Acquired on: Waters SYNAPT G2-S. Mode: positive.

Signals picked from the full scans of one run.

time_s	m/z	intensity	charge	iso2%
1075	357.8460	8.0e2	-	-
1075	371.8311	6.1e2	-	-
1075	457.7742	4.7e2	-	-
1075	281.8641	3.7e2	-	-
1075	409.7844	3.3e2	-	-
1075	355.8027	3.2e2	-	-
1075	374.8178	2.7e2	-	-
1075	477.8057	2.3e2	-	-
1078	375.8483	6.0e2	-	-
1078	401.8072	6.0e2	-	-
1078	414.2694	5.9e2	-	-
1078	369.8419	3.6e2	-	-
1078	296.9077	2.9e2	-	-
1078	194.9350	2.5e2	-	-
1078	382.8659	2.5e2	-	-
1078	459.7649	2.2e2	-	-
1083	439.8146	4.8e2	-	-
1083	453.7838	4.4e2	-	-
1083	353.8363	4.0e2	-	-
1083	430.8064	3.8e2	-	-
1083	351.8351	3.7e2	-	-
1083	335.8216	3.1e2	-	-
1083	440.7654	3.0e2	-	-
1083	302.8510	2.8e2	-	-
1083	512.7517	2.7e2	-	-
1083	383.8188	2.5e2	-	-
1083	398.8323	2.4e2	-	-
1087	389.8110	5.3e2	-	-
1087	309.8498	4.2e2	-	-
1087	269.9118	4.1e2	-	-
1087	413.8383	3.9e2	-	-
1087	477.7717	3.6e2	-	-
1087	318.8217	3.4e2	-	-
1087	566.7188	2.4e2	-	-
1087	439.7553	2.4e2	-	-
1087	491.7735	2.0e2	-	-
1091	367.8338	1.3e3	1	-
1091	407.8202	1.2e3	-	-
1091	262.8623	8.4e2	-	-
1091	292.9024	5.4e2	-	-
1091	391.8092	5.0e2	-	-
1091	475.8108	4.8e2	-	-
1091	403.8089	4.7e2	-	-
1091	387.8360	4.4e2	-	-
1091	379.8166	3.7e2	-	-
1091	365.8197	3.5e2	-	-
1091	370.8424	3.3e2	-	-
1091	418.8765	3.3e2	-	-
1091	461.7599	2.9e2	-	-
1091	501.7682	2.8e2	-	-
1091	363.7868	2.8e2	-	-
1091	429.7732	2.5e2	-	-
1091	332.8472	2.5e2	-	-
1091	414.8421	2.2e2	-	-
1095	309.8631	1.0e3	-	-
1095	470.7884	5.5e2	-	-
1095	434.7811	5.2e2	-	-
1095	282.9069	5.0e2	-	-
1095	485.7633	4.6e2	-	-
1095	336.8571	4.5e2	-	-
1095	264.8595	3.9e2	-	-
1095	479.7420	3.7e2	-	-
1095	348.8852	3.6e2	-	-
1095	456.7624	3.3e2	-	-
1095	314.8805	3.1e2	-	-
1095	384.8096	2.1e2	-	-
1099	390.8197	3.5e2	-	-
1099	376.8202	3.4e2	-	-
1099	242.9240	3.0e2	-	-
1099	411.7569	2.7e2	-	-
1103	334.8219	6.7e2	-	-
1103	262.8588	5.5e2	-	-
1103	396.7860	5.1e2	-	-
1103	381.8160	4.9e2	-	-
1103	350.8964	4.8e2	-	-
1103	484.7621	4.6e2	-	-
1103	421.7778	4.2e2	-	-
1103	135.0029	4.2e2	-	-
1103	474.7720	3.6e2	-	-
1103	348.8457	3.4e2	-	-
1103	303.8435	3.3e2	-	-
1103	399.8332	3.2e2	-	-
1103	486.7546	3.1e2	-	-
1103	493.7791	2.2e2	-	-
1106	331.8477	5.2e2	-	-
1106	309.8675	4.8e2	-	-
1106	613.1511	4.2e2	-	-
1106	400.8001	4.1e2	-	-
1106	421.8222	4.0e2	-	-
1106	463.7746	3.7e2	-	-
1106	464.7752	3.5e2	-	-
1106	319.8161	3.3e2	-	-
1106	383.8482	3.1e2	-	-
1106	320.8559	3.0e2	-	-
1106	364.8255	2.2e2	-	-
1111	314.8744	6.8e2	-	-
1111	318.8596	6.3e2	-	-
1111	385.8047	6.2e2	-	-
1111	408.8219	4.9e2	-	-
1111	319.8498	3.9e2	-	-
1111	403.7961	3.5e2	-	-
1111	505.8021	3.3e2	-	-
1111	510.7497	3.3e2	-	-
1111	353.8307	3.3e2	-	-
1111	409.8103	3.1e2	-	-
1114	552.7450	6.4e2	-	-
1114	281.8612	4.3e2	-	-
1114	338.8637	3.6e2	-	-
1114	269.9071	2.9e2	-	-
1114	413.7900	2.7e2	-	-
1114	550.7426	2.4e2	-	-
1114	473.8339	2.3e2	-	-
1114	626.7033	2.0e2	-	-
1119	324.8297	6.3e2	-	-
1119	467.7875	4.2e2	-	-
1119	400.8064	4.2e2	-	-
1119	394.7893	4.1e2	-	-
1119	344.8713	4.0e2	-	-
1119	486.7703	3.0e2	-	-
1119	394.8140	3.0e2	-	-
1119	351.8424	2.9e2	-	-
1123	434.7454	4.0e2	-	-
1123	262.9244	4.0e2	-	-
1123	664.1641	3.6e2	-	-
1123	397.7922	3.6e2	-	-
1123	635.1440	3.2e2	-	-
1123	359.8412	3.1e2	-	-
1123	410.7853	2.8e2	-	-
1127	399.8016	9.1e2	-	-
1127	489.7672	2.9e2	-	-
1127	239.8779	2.8e2	-	-
1131	339.8378	6.1e2	-	-
1131	217.8568	4.0e2	-	-
1131	417.8076	4.0e2	-	-
1131	428.0343	3.7e2	-	-
1131	327.8324	3.6e2	-	-
1131	328.8765	3.5e2	-	-
1131	459.7992	3.3e2	-	-
1131	322.8845	3.0e2	-	-
1131	387.8436	2.9e2	-	-
1131	313.8470	2.7e2	-	-
1131	319.8420	2.7e2	-	-
1134	401.8008	6.3e2	-	-
1134	310.8673	4.5e2	-	-
1134	409.8246	3.9e2	-	-
1134	258.8847	3.7e2	-	-
1134	296.8391	3.7e2	-	-
1134	469.7541	2.8e2	-	-
1134	326.8274	2.6e2	-	-
1134	484.7531	2.6e2	-	-
1134	332.9487	2.6e2	-	-
1134	460.8032	2.5e2	-	-
1134	558.7205	2.0e2	-	-
1139	360.8808	7.2e2	-	-
1139	408.8249	4.7e2	-	-
1139	456.7590	4.5e2	-	-
1139	363.8189	4.3e2	-	-
1139	376.8481	4.3e2	-	-
1139	391.8166	4.2e2	-	-
1139	479.7452	4.2e2	-	-
1139	305.8658	4.1e2	-	-
1139	332.8475	4.0e2	-	-
1139	246.8612	3.6e2	-	-
1139	324.8888	3.5e2	-	-
1139	311.8602	2.9e2	-	-
1139	427.7626	2.4e2	-	-
1139	509.7792	2.2e2	-	-
1139	466.7464	2.1e2	-	-
1142	414.2660	8.1e2	-	-
1142	409.8181	6.2e2	-	-
1142	371.8260	6.1e2	-	-
1142	309.8556	4.5e2	-	-
1142	429.2340	4.5e2	-	-
1142	302.8895	4.0e2	-	-
1142	363.7865	3.8e2	-	-
1142	248.8826	3.5e2	-	-
1142	310.8537	2.5e2	-	-
1142	413.7977	1.9e2	-	-
1147	301.8462	8.8e2	-	-
1147	365.1043	8.1e2	-	-
1147	345.8538	7.2e2	-	-
1147	425.7975	5.7e2	-	-
1147	234.8647	4.3e2	-	-
1147	486.7616	4.2e2	-	-
1147	429.7999	3.9e2	-	-
1147	331.8481	3.3e2	-	-
1147	386.8041	3.3e2	-	-
1147	471.7841	3.2e2	-	-
1147	431.8066	2.9e2	-	-
1147	439.8199	2.8e2	-	-
1147	342.8423	2.5e2	-	-
1151	396.7891	6.4e2	-	-
1151	318.8642	5.7e2	-	-
1151	437.8199	5.1e2	-	-
1151	341.8321	5.0e2	-	-
1151	218.8654	4.7e2	-	-
1151	321.8814	3.3e2	-	-
1151	384.8014	3.3e2	-	-
1151	346.8528	3.2e2	-	-
1151	325.8435	3.2e2	-	-
